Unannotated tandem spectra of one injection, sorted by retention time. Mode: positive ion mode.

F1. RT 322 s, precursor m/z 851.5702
    (851.575,100%)
    (849.585,41%)
    (848.583,26%)
    (847.570,19%)
    (850.027,18%)
    (849.031,13%)
    (848.851,9%)
    (133.085,9%)
    (475.285,8%)
    (549.339,7%)
    (221.138,7%)
    (124.077,7%)
    (478.668,7%)
    (146.081,7%)
    (413.303,7%)
    (89.052,6%)
    (254.147,6%)
    (303.149,6%)

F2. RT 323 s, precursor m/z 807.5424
    (807.544,100%)
    (805.558,32%)
    (803.549,17%)
    (805.014,14%)
    (804.524,14%)
    (337.105,9%)
    (804.447,6%)
    (365.137,5%)
    (318.248,3%)
    (803.907,3%)
    (528.242,3%)
    (171.116,3%)
    (479.337,3%)
    (319.048,3%)
    (366.148,3%)
    (805.237,3%)
    (95.081,3%)
    (133.084,3%)

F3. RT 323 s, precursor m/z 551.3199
    (551.320,100%)
    (549.377,4%)
    (549.307,4%)
    (142.936,3%)
    (477.250,3%)
    (451.262,2%)
    (495.266,2%)
    (478.248,2%)
    (460.286,2%)
    (223.119,2%)
    (449.258,2%)
    (548.406,2%)
    (89.050,1%)
    (494.189,1%)
    (191.099,1%)
    (334.204,1%)
    (379.364,1%)
    (391.314,1%)

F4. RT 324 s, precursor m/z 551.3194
    (551.319,100%)
    (549.375,8%)
    (549.308,6%)
    (548.354,4%)
    (478.253,3%)
    (495.251,3%)
    (371.100,3%)
    (371.239,3%)
    (177.109,2%)
    (284.126,2%)
    (451.263,2%)
    (207.094,2%)
    (507.310,2%)
    (254.149,2%)
    (477.239,2%)
    (493.230,2%)
    (143.111,2%)
    (497.328,2%)

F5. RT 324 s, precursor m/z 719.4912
    (719.493,100%)
    (717.517,17%)
    (717.473,15%)
    (716.468,9%)
    (716.950,8%)
    (715.500,4%)
    (222.140,2%)
    (709.614,2%)
    (337.097,2%)
    (632.183,2%)
    (386.172,2%)
    (342.243,2%)
    (716.565,2%)
    (85.097,2%)
    (340.097,2%)
    (321.247,2%)
    (521.314,2%)
    (658.347,2%)

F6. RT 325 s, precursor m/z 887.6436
    (887.645,100%)
    (885.582,21%)
    (884.600,20%)
    (883.598,14%)
    (885.646,12%)
    (602.332,6%)
    (467.383,5%)
    (868.646,5%)
    (884.732,5%)
    (573.398,5%)
    (293.199,4%)
    (298.672,4%)
    (433.260,4%)
    (477.274,4%)
    (773.221,4%)
    (849.603,4%)
    (884.035,4%)
    (411.372,4%)

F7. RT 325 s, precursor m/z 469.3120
    (469.313,100%)
    (391.342,69%)
    (467.336,64%)
    (451.347,30%)
    (393.306,27%)
    (216.172,25%)
    (303.267,25%)
    (466.353,25%)
    (90.059,23%)
    (437.329,23%)
    (109.096,22%)
    (145.056,22%)
    (192.115,22%)
    (203.183,22%)
    (205.197,22%)
    (211.148,22%)
    (317.253,22%)
    (431.336,22%)

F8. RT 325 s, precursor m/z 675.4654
    (675.464,100%)
    (673.484,13%)
    (672.468,8%)
    (365.140,5%)
    (673.377,2%)
    (89.054,2%)
    (672.539,2%)
    (213.110,2%)
    (470.355,1%)
    (124.075,1%)
    (177.111,1%)
    (307.087,1%)
    (671.947,1%)
    (254.140,1%)
    (337.095,1%)
    (668.033,1%)
    (673.314,1%)
    (647.933,1%)

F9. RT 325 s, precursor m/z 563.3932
    (563.396,100%)
    (207.136,70%)
    (561.392,68%)
    (267.156,48%)
    (298.138,38%)
    (251.125,34%)
    (165.085,32%)
    (266.148,23%)
    (560.135,21%)
    (561.130,20%)
    (207.099,20%)
    (249.148,19%)
    (560.855,15%)
    (208.137,14%)
    (124.046,14%)
    (299.140,14%)
    (560.387,13%)
    (205.120,12%)

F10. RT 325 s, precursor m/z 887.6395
    (887.640,100%)
    (883.600,15%)
    (885.609,12%)
    (884.604,8%)
    (185.076,3%)
    (447.314,3%)
    (425.352,3%)
    (433.330,3%)
    (445.344,3%)
    (431.315,3%)
    (475.317,3%)
    (429.293,3%)
    (223.129,3%)
    (313.225,3%)
    (724.364,3%)
    (481.388,3%)
    (208.101,2%)
    (465.353,2%)

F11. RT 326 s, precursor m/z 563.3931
    (207.136,100%)
    (563.391,83%)
    (298.138,59%)
    (267.154,42%)
    (207.099,39%)
    (561.287,34%)
    (560.293,33%)
    (251.123,30%)
    (165.086,29%)
    (283.263,29%)
    (561.127,27%)
    (266.149,24%)
    (249.146,22%)
    (124.047,21%)
    (208.136,19%)
    (560.133,19%)
    (561.389,19%)
    (337.232,16%)

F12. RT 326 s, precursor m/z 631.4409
    (631.442,100%)
    (629.442,21%)
    (628.449,8%)
    (628.414,5%)
    (627.444,4%)
    (319.221,3%)
    (629.903,3%)
    (108.083,2%)
    (315.290,2%)
    (455.345,2%)
    (571.434,2%)
    (227.124,2%)
    (341.188,2%)
    (337.103,2%)
    (335.231,2%)
    (173.118,2%)
    (191.074,1%)
    (173.077,1%)

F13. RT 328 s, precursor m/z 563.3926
    (563.391,100%)
    (207.134,87%)
    (298.138,48%)
    (560.290,35%)
    (267.157,33%)
    (251.124,26%)
    (207.099,22%)
    (165.086,19%)
    (266.147,19%)
    (249.147,17%)
    (561.296,15%)
    (208.136,15%)
    (395.243,14%)
    (124.047,11%)
    (337.234,10%)
    (561.398,8%)
    (268.158,7%)
    (252.128,5%)

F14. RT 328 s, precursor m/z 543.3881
    (543.386,100%)
    (541.403,10%)
    (541.358,8%)
    (540.386,7%)
    (540.360,6%)
    (340.323,4%)
    (540.427,3%)
    (523.411,2%)
    (541.849,2%)
    (283.263,2%)
    (341.315,2%)
    (330.097,1%)
    (523.762,1%)
    (507.433,1%)
    (373.280,1%)
    (391.344,1%)
    (256.955,1%)
    (248.145,1%)

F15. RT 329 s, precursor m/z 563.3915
    (207.134,100%)
    (563.393,77%)
    (298.139,49%)
    (267.156,40%)
    (165.087,23%)
    (266.149,22%)
    (251.124,22%)
    (409.255,12%)
    (249.146,12%)
    (560.423,12%)
    (207.100,11%)
    (208.137,11%)
    (561.405,10%)
    (124.045,9%)
    (395.243,8%)
    (299.142,6%)
    (281.136,5%)
    (268.158,5%)

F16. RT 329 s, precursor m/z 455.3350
    (455.335,100%)
    (437.345,10%)
    (453.336,5%)
    (438.341,2%)
    (453.295,2%)
    (217.161,2%)
    (427.352,1%)
    (413.336,1%)
    (420.329,1%)
    (439.364,1%)
    (211.147,1%)
    (259.206,1%)
    (452.324,1%)
    (96.088,1%)
    (407.335,1%)
    (420.308,1%)
    (453.795,1%)
    (111.071,1%)

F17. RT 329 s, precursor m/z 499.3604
    (499.361,100%)
    (497.376,21%)
    (497.327,11%)
    (497.817,8%)
    (483.342,5%)
    (245.140,5%)
    (313.275,3%)
    (223.099,3%)
    (263.165,3%)
    (484.375,3%)
    (189.133,3%)
    (475.406,3%)
    (183.170,3%)
    (124.046,2%)
    (455.360,2%)
    (496.367,2%)
    (235.137,2%)
    (292.940,2%)

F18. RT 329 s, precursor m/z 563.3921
    (207.135,100%)
    (563.392,63%)
    (298.139,40%)
    (267.156,35%)
    (251.124,23%)
    (207.099,22%)
    (266.148,17%)
    (208.138,16%)
    (165.087,15%)
    (560.420,11%)
    (249.146,11%)
    (268.162,8%)
    (561.412,7%)
    (299.142,7%)
    (124.046,7%)
    (395.243,7%)
    (409.252,6%)
    (337.234,6%)

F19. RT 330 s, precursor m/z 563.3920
    (207.135,100%)
    (563.392,72%)
    (298.139,42%)
    (267.157,29%)
    (265.251,29%)
    (207.099,20%)
    (251.125,20%)
    (283.263,19%)
    (266.150,19%)
    (249.146,14%)
    (165.086,11%)
    (208.138,9%)
    (299.143,9%)
    (529.498,7%)
    (561.399,7%)
    (409.260,7%)
    (266.256,7%)
    (124.046,6%)

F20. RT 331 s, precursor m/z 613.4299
    (613.429,100%)
    (611.410,7%)
    (611.338,6%)
    (610.426,4%)
    (355.071,3%)
    (283.266,3%)
    (610.475,3%)
    (177.112,3%)
    (610.599,2%)
    (371.100,2%)
    (609.918,2%)
    (595.568,2%)
    (183.107,2%)
    (315.289,2%)
    (553.430,2%)
    (284.267,2%)
    (285.002,1%)
    (313.220,1%)

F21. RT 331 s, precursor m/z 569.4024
    (569.403,100%)
    (567.392,4%)
    (371.221,2%)
    (99.110,2%)
    (173.075,1%)
    (209.140,1%)
    (566.378,1%)
    (567.853,1%)
    (566.568,1%)
    (566.446,1%)
    (251.116,1%)
    (137.055,1%)
    (451.260,1%)
    (309.152,1%)
    (337.143,1%)
    (567.253,1%)
    (567.611,1%)
    (266.253,1%)

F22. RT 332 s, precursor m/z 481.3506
    (481.350,100%)
    (478.365,2%)
    (479.324,1%)
    (479.367,1%)
    (209.119,1%)
    (195.097,1%)
    (233.168,1%)
    (159.116,1%)
    (173.112,1%)

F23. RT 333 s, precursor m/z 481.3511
    (481.351,100%)
    (478.343,6%)
    (479.349,6%)
    (249.094,4%)
    (264.147,3%)
    (447.414,3%)
    (165.118,3%)
    (465.373,3%)
    (345.214,3%)
    (137.134,3%)
    (441.118,2%)
    (291.216,2%)
    (427.377,2%)
    (121.087,2%)
    (478.290,2%)
    (219.001,2%)
    (479.387,2%)
    (133.095,2%)

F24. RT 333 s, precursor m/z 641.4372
    (639.446,100%)
    (638.466,63%)
    (639.498,55%)
    (342.227,54%)
    (638.507,53%)
    (563.374,48%)
    (638.425,47%)
    (321.240,43%)
    (283.176,42%)
    (407.301,40%)
    (561.933,39%)
    (596.392,39%)
    (523.392,38%)
    (189.165,36%)
    (387.326,36%)
    (371.231,35%)
    (163.150,34%)
    (108.085,33%)

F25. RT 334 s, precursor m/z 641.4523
    (641.453,100%)
    (133.084,9%)
    (278.118,9%)
    (638.527,9%)
    (244.165,9%)
    (233.174,8%)
    (638.610,8%)
    (639.441,8%)
    (639.474,7%)
    (117.075,6%)
    (283.169,6%)
    (360.243,6%)
    (337.109,6%)
    (186.124,6%)
    (493.316,6%)
    (342.224,5%)
    (233.053,5%)
    (247.830,5%)

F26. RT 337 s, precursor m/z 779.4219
    (779.418,100%)
    (775.546,31%)
    (776.555,29%)
    (337.104,23%)
    (777.547,15%)
    (338.112,6%)
    (498.379,5%)
    (678.487,4%)
    (776.628,4%)
    (490.322,4%)
    (321.249,4%)
    (699.527,4%)
    (468.203,4%)
    (659.435,4%)
    (659.480,4%)
    (307.184,4%)
    (757.551,4%)
    (246.107,3%)

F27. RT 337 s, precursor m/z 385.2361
    (385.238,100%)
    (383.303,26%)
    (338.345,16%)
    (383.174,10%)
    (160.005,8%)
    (139.082,7%)
    (149.056,7%)
    (186.138,7%)
    (287.888,7%)
    (247.157,7%)
    (83.079,7%)
    (339.362,7%)
    (367.113,6%)
    (311.269,6%)
    (215.177,5%)
    (278.247,5%)
    (273.188,5%)
    (326.954,5%)

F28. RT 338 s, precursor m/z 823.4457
    (823.443,100%)
    (820.571,31%)
    (821.545,21%)
    (819.558,21%)
    (821.586,18%)
    (467.851,6%)
    (643.321,5%)
    (821.318,5%)
    (141.054,5%)
    (79.049,5%)
    (307.191,5%)
    (476.542,5%)
    (820.656,5%)
    (313.119,4%)
    (820.714,4%)
    (117.085,4%)
    (232.163,4%)
    (627.458,4%)

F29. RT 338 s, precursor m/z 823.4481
    (823.442,100%)
    (819.575,40%)
    (820.578,35%)
    (821.600,30%)
    (365.131,19%)
    (821.545,15%)
    (819.494,10%)
    (645.158,8%)
    (820.530,8%)
    (377.174,8%)
    (804.556,8%)
    (267.123,7%)
    (461.330,7%)
    (307.154,7%)
    (337.151,7%)
    (578.009,7%)
    (721.518,7%)
    (799.608,7%)

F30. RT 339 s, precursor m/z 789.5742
    (787.563,100%)
    (785.564,50%)
    (786.524,50%)
    (437.236,35%)
    (477.259,33%)
    (175.129,30%)
    (477.324,27%)
    (785.496,27%)
    (337.093,26%)
    (479.352,25%)
    (529.311,23%)
    (89.055,23%)
    (244.168,23%)
    (413.335,23%)
    (786.651,23%)
    (697.475,22%)
    (177.109,21%)
    (787.673,21%)

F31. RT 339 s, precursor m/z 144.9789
    (121.963,100%)
    (144.979,35%)
    (131.959,16%)
    (123.960,4%)
    (103.953,3%)

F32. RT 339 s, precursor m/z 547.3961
    (221.116,100%)
    (545.401,51%)
    (222.114,25%)
    (545.363,18%)
    (191.138,12%)
    (319.221,11%)
    (545.253,10%)
    (235.129,9%)
    (521.299,9%)
    (337.105,8%)
    (282.145,8%)
    (421.284,8%)
    (223.124,8%)
    (338.236,8%)
    (185.155,7%)
    (544.887,7%)
    (183.084,7%)
    (236.151,7%)

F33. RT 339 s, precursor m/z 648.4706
    (337.104,100%)
    (175.133,62%)
    (645.480,43%)
    (233.172,34%)
    (108.083,29%)
    (646.479,25%)
    (117.086,19%)
    (262.193,16%)
    (101.094,16%)
    (351.217,16%)
    (646.415,15%)
    (291.194,15%)
    (99.077,13%)
    (211.100,13%)
    (295.171,12%)
    (329.163,12%)
    (191.064,11%)
    (221.115,11%)

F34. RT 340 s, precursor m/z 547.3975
    (221.111,100%)
    (547.396,62%)
    (545.392,60%)
    (379.245,38%)
    (319.226,35%)
    (235.128,34%)
    (337.234,30%)
    (282.142,28%)
    (251.167,25%)
    (222.120,19%)
    (545.873,19%)
    (149.092,18%)
    (207.099,14%)
    (283.145,14%)
    (185.104,12%)
    (191.139,12%)
    (320.221,12%)
    (192.130,11%)

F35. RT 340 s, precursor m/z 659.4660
    (657.495,100%)
    (117.088,39%)
    (186.122,32%)
    (175.131,28%)
    (215.144,27%)
    (505.330,23%)
    (659.474,22%)
    (227.126,20%)
    (247.836,18%)
    (331.228,17%)
    (233.170,16%)
    (273.185,16%)
    (447.301,15%)
    (655.458,15%)
    (656.751,15%)
    (656.480,14%)
    (291.212,13%)
    (305.154,12%)

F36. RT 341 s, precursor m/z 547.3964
    (221.114,100%)
    (547.395,76%)
    (545.379,62%)
    (282.141,45%)
    (235.135,34%)
    (319.224,25%)
    (393.262,21%)
    (337.228,21%)
    (379.246,21%)
    (338.239,19%)
    (545.866,19%)
    (222.116,16%)
    (191.140,15%)
    (108.052,14%)
    (544.389,12%)
    (394.269,12%)
    (251.160,11%)
    (111.003,11%)

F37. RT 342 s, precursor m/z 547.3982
    (221.114,100%)
    (547.391,42%)
    (282.142,36%)
    (545.381,35%)
    (319.227,20%)
    (207.099,18%)
    (222.117,16%)
    (393.261,16%)
    (251.160,13%)
    (394.264,12%)
    (411.364,11%)
    (108.051,11%)
    (235.130,9%)
    (191.141,9%)
    (337.239,9%)
    (236.135,8%)
    (395.271,7%)
    (545.867,7%)

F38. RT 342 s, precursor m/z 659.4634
    (657.491,100%)
    (186.123,23%)
    (157.097,22%)
    (99.075,18%)
    (117.089,18%)
    (215.143,17%)
    (157.116,15%)
    (214.136,15%)
    (81.025,14%)
    (302.199,13%)
    (621.428,12%)
    (248.165,11%)
    (185.117,10%)
    (656.434,10%)
    (247.829,9%)
    (603.413,9%)
    (408.262,9%)
    (467.315,9%)

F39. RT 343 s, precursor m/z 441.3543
    (441.354,100%)
    (423.327,19%)
    (439.337,13%)
    (427.359,11%)
    (425.340,11%)
    (179.147,6%)
    (199.145,6%)
    (287.196,5%)
    (137.131,5%)
    (215.109,5%)
    (438.354,5%)
    (175.082,4%)
    (421.168,4%)
    (81.065,4%)
    (187.151,4%)
    (355.156,4%)
    (424.334,4%)
    (269.191,4%)

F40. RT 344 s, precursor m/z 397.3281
    (397.329,100%)
    (395.360,29%)
    (395.257,11%)
    (85.098,11%)
    (179.002,11%)
    (145.098,10%)
    (209.068,10%)
    (149.094,9%)
    (105.065,9%)
    (395.175,9%)
    (337.998,8%)
    (387.298,8%)
    (199.148,8%)
    (107.077,8%)
    (185.133,8%)
    (225.155,8%)
    (131.090,7%)
    (163.960,7%)

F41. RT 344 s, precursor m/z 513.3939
    (511.396,100%)
    (513.398,58%)
    (203.180,14%)
    (510.381,14%)
    (191.180,11%)
    (298.265,11%)
    (211.179,10%)
    (263.201,10%)
    (469.341,10%)
    (299.055,10%)
    (203.152,8%)
    (425.194,8%)
    (474.391,8%)
    (255.204,8%)
    (355.289,8%)
    (459.329,8%)
    (155.132,7%)
    (177.158,7%)

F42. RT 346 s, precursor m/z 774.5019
    (774.502,100%)
    (771.536,11%)
    (771.681,8%)
    (338.111,7%)
    (770.686,7%)
    (337.106,6%)
    (770.537,6%)
    (771.427,5%)
    (772.030,5%)
    (232.137,5%)
    (496.312,5%)
    (763.501,5%)
    (271.258,5%)
    (467.809,4%)
    (479.379,4%)
    (521.368,4%)
    (254.143,4%)
    (663.407,4%)

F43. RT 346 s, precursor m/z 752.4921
    (752.492,100%)
    (750.505,7%)
    (750.014,6%)
    (133.085,3%)
    (177.113,3%)
    (749.535,3%)
    (293.203,2%)
    (337.108,2%)
    (127.146,2%)
    (232.128,2%)
    (377.317,2%)
    (545.374,2%)
    (749.443,1%)
    (639.692,1%)
    (188.102,1%)
    (501.658,1%)
    (265.167,1%)
    (159.140,1%)

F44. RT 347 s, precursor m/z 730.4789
    (730.474,100%)
    (727.997,6%)
    (728.498,4%)
    (133.079,3%)
    (177.108,2%)
    (221.134,2%)
    (727.528,2%)
    (728.316,1%)
    (728.653,1%)
    (697.468,1%)
    (166.082,1%)
    (541.415,1%)
    (648.809,1%)
    (359.208,1%)
    (560.360,1%)
    (102.065,1%)
    (188.104,1%)
    (427.801,1%)

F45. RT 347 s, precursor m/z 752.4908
    (752.490,100%)
    (750.024,10%)
    (750.520,6%)
    (375.196,6%)
    (85.093,5%)
    (436.241,4%)
    (333.216,4%)
    (441.371,4%)
    (171.112,4%)
    (423.363,4%)
    (749.979,4%)
    (585.398,4%)
    (623.062,4%)
    (281.129,3%)
    (397.340,3%)
    (402.796,3%)
    (585.630,3%)
    (179.147,3%)

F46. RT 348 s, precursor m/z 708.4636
    (708.464,100%)
    (705.995,5%)
    (706.492,5%)
    (365.133,4%)
    (133.082,2%)
    (705.508,2%)
    (697.483,1%)
    (177.107,1%)
    (705.469,1%)
    (705.918,1%)
    (337.091,1%)
    (336.250,1%)
    (117.090,1%)
    (221.144,1%)
    (197.237,1%)
    (698.469,1%)
    (582.344,1%)
    (659.531,1%)

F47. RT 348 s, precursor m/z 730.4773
    (730.476,100%)
    (728.505,8%)
    (727.999,8%)
    (177.110,6%)
    (417.227,4%)
    (338.112,3%)
    (180.107,3%)
    (365.137,3%)
    (117.085,3%)
    (727.580,3%)
    (727.554,3%)
    (728.591,2%)
    (139.148,2%)
    (524.906,2%)
    (157.101,2%)
    (479.211,2%)
    (647.492,2%)
    (155.064,2%)

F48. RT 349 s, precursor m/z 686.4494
    (686.450,100%)
    (684.476,7%)
    (683.969,6%)
    (186.124,5%)
    (244.168,3%)
    (215.147,3%)
    (117.085,3%)
    (177.112,2%)
    (185.116,2%)
    (273.184,2%)
    (81.027,2%)
    (115.071,2%)
    (371.109,2%)
    (233.175,2%)
    (302.211,2%)
    (447.291,2%)
    (206.136,1%)
    (157.100,1%)

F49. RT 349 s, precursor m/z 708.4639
    (708.464,100%)
    (705.984,9%)
    (706.490,6%)
    (365.136,5%)
    (705.461,3%)
    (254.141,3%)
    (133.082,3%)
    (341.347,2%)
    (175.128,2%)
    (518.298,2%)
    (681.219,2%)
    (177.108,2%)
    (337.108,2%)
    (369.236,2%)
    (203.169,2%)
    (659.412,2%)
    (653.369,1%)
    (137.103,1%)

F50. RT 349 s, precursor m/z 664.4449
    (664.438,100%)
    (221.136,5%)
    (133.083,5%)
    (177.111,4%)
    (662.445,4%)
    (199.124,3%)
    (467.819,3%)
    (339.227,3%)
    (438.293,2%)
    (90.056,2%)
    (134.087,2%)
    (274.197,2%)
    (661.529,2%)
    (99.115,2%)
    (661.446,2%)
    (551.319,2%)
    (466.804,2%)
    (244.158,2%)

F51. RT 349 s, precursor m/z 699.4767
    (699.475,100%)
    (696.458,8%)
    (697.525,7%)
    (337.100,5%)
    (696.617,5%)
    (697.577,4%)
    (697.459,4%)
    (696.980,3%)
    (695.538,3%)
    (230.821,3%)
    (355.063,3%)
    (289.294,2%)
    (358.769,2%)
    (618.938,2%)
    (696.549,2%)
    (175.130,2%)
    (177.112,2%)
    (648.469,2%)

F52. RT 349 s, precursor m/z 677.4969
    (365.135,100%)
    (175.130,32%)
    (337.102,27%)
    (233.174,26%)
    (117.087,24%)
    (137.106,19%)
    (188.107,17%)
    (210.109,17%)
    (291.216,15%)
    (108.084,15%)
    (675.450,12%)
    (367.140,11%)
    (173.117,10%)
    (135.099,10%)
    (245.134,10%)
    (217.102,10%)
    (177.111,9%)
    (507.346,9%)

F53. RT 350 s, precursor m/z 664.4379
    (664.437,100%)
    (661.960,4%)
    (662.456,4%)
    (507.415,2%)
    (89.054,2%)
    (133.085,1%)
    (221.141,1%)
    (177.112,1%)
    (653.454,1%)
    (662.510,1%)
    (653.945,1%)
    (643.594,1%)
    (337.102,1%)
    (631.434,1%)
    (210.119,1%)
    (661.481,1%)
    (391.310,1%)
    (161.116,1%)

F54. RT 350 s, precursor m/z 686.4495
    (686.452,100%)
    (175.131,6%)
    (243.153,6%)
    (683.966,5%)
    (117.090,4%)
    (273.185,4%)
    (563.379,4%)
    (447.295,4%)
    (233.173,4%)
    (684.463,4%)
    (389.263,4%)
    (679.466,4%)
    (255.161,3%)
    (668.452,3%)
    (185.116,3%)
    (133.079,3%)
    (561.374,3%)
    (505.344,3%)

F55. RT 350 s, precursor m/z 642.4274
    (642.424,100%)
    (640.448,5%)
    (133.084,5%)
    (117.089,4%)
    (639.948,4%)
    (177.112,3%)
    (89.055,3%)
    (175.124,2%)
    (124.078,2%)
    (195.150,2%)
    (640.368,2%)
    (199.122,2%)
    (102.062,1%)
    (157.118,1%)
    (83.080,1%)
    (137.105,1%)
    (523.409,1%)
    (337.112,1%)

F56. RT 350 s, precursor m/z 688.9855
    (686.452,100%)
    (686.952,71%)
    (687.451,31%)
    (185.116,9%)
    (273.187,7%)
    (186.122,6%)
    (233.171,6%)
    (117.089,5%)
    (685.434,5%)
    (214.130,5%)
    (215.144,5%)
    (115.072,4%)
    (331.205,4%)
    (175.129,4%)
    (685.495,4%)
    (686.526,4%)
    (244.166,4%)
    (389.250,3%)

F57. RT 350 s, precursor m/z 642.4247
    (642.424,100%)
    (640.444,3%)
    (133.085,3%)
    (639.947,2%)
    (89.054,2%)
    (175.131,2%)
    (391.292,2%)
    (639.449,1%)
    (620.715,1%)
    (144.076,1%)
    (233.175,1%)
    (117.086,1%)
    (232.134,1%)
    (177.116,1%)
    (99.076,1%)
    (101.095,1%)
    (210.115,1%)
    (166.094,1%)

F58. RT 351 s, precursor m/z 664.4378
    (664.437,100%)
    (336.263,5%)
    (661.960,4%)
    (99.076,4%)
    (497.327,4%)
    (662.441,4%)
    (232.130,4%)
    (661.427,4%)
    (186.125,3%)
    (657.370,3%)
    (662.477,3%)
    (177.111,2%)
    (429.086,2%)
    (233.176,2%)
    (631.417,2%)
    (551.333,2%)
    (371.239,2%)
    (507.420,2%)

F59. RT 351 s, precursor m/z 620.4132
    (620.411,100%)
    (540.003,41%)
    (558.017,15%)
    (477.989,13%)
    (393.970,8%)
    (475.996,7%)
    (413.976,7%)
    (455.991,6%)
    (415.972,5%)
    (540.999,4%)
    (290.926,4%)
    (331.954,4%)
    (349.965,3%)
    (617.474,3%)
    (133.083,3%)
    (457.975,3%)
    (353.954,3%)
    (351.959,3%)

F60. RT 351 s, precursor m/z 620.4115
    (620.411,100%)
    (540.005,23%)
    (477.987,8%)
    (558.019,6%)
    (393.971,5%)
    (413.978,4%)
    (475.990,4%)
    (331.954,3%)
    (541.005,3%)
    (269.941,2%)
    (455.986,2%)
    (247.934,2%)
    (274.932,2%)
    (618.435,2%)
    (289.943,2%)
    (617.932,2%)
    (415.974,2%)
    (245.934,2%)

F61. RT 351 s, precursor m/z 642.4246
    (642.424,100%)
    (117.088,11%)
    (87.039,6%)
    (640.454,6%)
    (175.133,5%)
    (639.455,4%)
    (291.194,3%)
    (108.084,3%)
    (137.102,3%)
    (233.179,3%)
    (166.125,3%)
    (166.087,2%)
    (468.382,2%)
    (133.083,2%)
    (638.927,2%)
    (639.382,2%)
    (101.061,1%)
    (640.600,1%)

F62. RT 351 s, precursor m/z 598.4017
    (598.398,100%)
    (177.109,3%)
    (89.055,3%)
    (595.923,2%)
    (596.419,2%)
    (507.417,2%)
    (155.096,2%)
    (124.079,1%)
    (587.899,1%)
    (133.082,1%)
    (508.422,1%)
    (243.154,1%)
    (595.275,1%)
    (175.096,1%)
    (144.073,1%)
    (199.123,1%)
    (581.449,1%)
    (407.379,1%)

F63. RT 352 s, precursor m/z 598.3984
    (598.398,100%)
    (595.921,2%)
    (596.418,2%)
    (507.412,2%)
    (177.109,1%)
    (89.056,1%)
    (461.267,1%)
    (221.134,1%)
    (210.116,1%)
    (587.897,1%)
    (587.420,1%)
    (254.140,1%)
    (433.299,1%)
    (595.474,1%)
    (97.101,1%)
    (423.361,1%)
    (461.770,1%)
    (133.079,1%)

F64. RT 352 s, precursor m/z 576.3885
    (576.385,100%)
    (89.057,3%)
    (133.083,2%)
    (221.135,2%)
    (573.898,2%)
    (565.389,2%)
    (574.429,1%)
    (210.113,1%)
    (281.242,1%)
    (177.112,1%)
    (574.888,1%)
    (199.125,1%)
    (155.098,1%)
    (573.423,1%)
    (144.075,1%)
    (276.172,1%)
    (446.285,1%)
    (485.304,1%)

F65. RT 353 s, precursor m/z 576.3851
    (576.385,100%)
    (565.397,2%)
    (221.137,2%)
    (565.892,2%)
    (574.407,1%)
    (188.104,1%)
    (243.149,1%)
    (573.403,1%)
    (574.465,1%)
    (561.489,1%)
    (573.904,1%)
    (177.114,1%)
    (263.239,1%)
    (337.100,1%)
    (210.119,1%)
    (89.057,1%)
    (570.305,1%)
    (573.454,1%)

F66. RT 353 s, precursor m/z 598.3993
    (598.397,100%)
    (507.420,11%)
    (596.408,5%)
    (508.419,5%)
    (596.509,4%)
    (595.367,3%)
    (509.428,3%)
    (162.909,3%)
    (225.105,3%)
    (439.366,2%)
    (177.113,2%)
    (251.285,2%)
    (595.325,2%)
    (595.929,2%)
    (263.243,2%)
    (144.058,2%)
    (554.357,2%)
    (146.095,2%)

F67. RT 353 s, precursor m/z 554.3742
    (554.371,100%)
    (177.110,7%)
    (133.082,6%)
    (89.055,3%)
    (552.396,3%)
    (551.895,2%)
    (417.233,2%)
    (166.090,2%)
    (551.389,2%)
    (221.146,2%)
    (417.739,1%)
    (295.224,1%)
    (324.139,1%)
    (168.099,1%)
    (146.107,1%)
    (477.358,1%)
    (102.065,1%)
    (210.112,1%)

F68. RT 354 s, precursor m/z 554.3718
    (554.372,100%)
    (543.381,3%)
    (133.083,3%)
    (551.897,2%)
    (552.401,2%)
    (89.055,2%)
    (177.109,2%)
    (166.090,2%)
    (295.234,2%)
    (543.881,2%)
    (551.327,1%)
    (232.128,1%)
    (155.098,1%)
    (188.104,1%)
    (544.387,1%)
    (519.179,1%)
    (199.138,1%)
    (380.287,1%)

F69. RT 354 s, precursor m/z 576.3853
    (576.386,100%)
    (277.213,8%)
    (295.226,5%)
    (573.435,5%)
    (173.118,4%)
    (299.259,4%)
    (124.077,4%)
    (281.241,3%)
    (261.112,3%)
    (232.128,3%)
    (121.104,3%)
    (439.255,3%)
    (177.107,3%)
    (136.906,2%)
    (125.130,2%)
    (254.141,2%)
    (325.271,2%)
    (561.485,2%)

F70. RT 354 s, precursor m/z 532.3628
    (532.360,100%)
    (133.083,9%)
    (89.055,6%)
    (177.108,5%)
    (221.138,3%)
    (124.078,3%)
    (529.552,2%)
    (102.063,2%)
    (530.371,2%)
    (125.133,2%)
    (155.098,2%)
    (251.050,1%)
    (529.300,1%)
    (530.549,1%)
    (521.869,1%)
    (166.117,1%)
    (253.989,1%)
    (146.091,1%)

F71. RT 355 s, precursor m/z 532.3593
    (532.359,100%)
    (473.323,2%)
    (530.376,2%)
    (210.120,1%)
    (133.084,1%)
    (177.113,1%)
    (395.226,1%)
    (198.016,1%)
    (471.377,1%)
    (188.105,1%)
    (243.148,1%)
    (496.994,1%)
    (80.046,1%)
    (488.757,1%)
    (523.575,1%)
    (491.001,1%)
    (312.173,1%)
    (323.140,1%)

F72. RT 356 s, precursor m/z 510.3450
    (510.345,100%)
    (508.582,21%)
    (133.083,4%)
    (373.214,3%)
    (508.483,2%)
    (177.108,1%)
    (282.117,1%)
    (276.153,1%)
    (193.186,1%)
    (505.352,1%)
    (83.080,1%)
    (243.193,1%)
    (384.235,1%)
    (507.137,1%)
    (507.345,1%)
    (467.834,1%)
    (194.129,1%)
    (210.105,1%)

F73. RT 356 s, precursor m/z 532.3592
    (532.356,100%)
    (530.377,9%)
    (473.303,8%)
    (529.551,7%)
    (89.059,6%)
    (282.277,6%)
    (299.302,5%)
    (417.251,5%)
    (188.101,4%)
    (329.166,4%)
    (361.186,4%)
    (171.978,4%)
    (521.366,4%)
    (233.176,4%)
    (187.132,4%)
    (210.125,3%)
    (117.087,3%)
    (495.297,3%)

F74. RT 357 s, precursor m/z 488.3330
    (488.333,100%)
    (89.055,2%)
    (411.366,2%)
    (412.352,2%)
    (485.254,2%)
    (431.508,2%)
    (295.124,2%)
    (485.419,2%)
    (303.238,1%)
    (95.075,1%)
    (188.114,1%)
    (243.149,1%)
    (469.484,1%)
    (281.189,1%)
    (125.132,1%)
    (393.856,1%)
    (477.835,1%)
    (133.079,1%)

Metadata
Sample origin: Homo sapiens
Acquired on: maXis
This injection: clinical group: healthy; material: skin
Project: DrugMetabolism
Tags: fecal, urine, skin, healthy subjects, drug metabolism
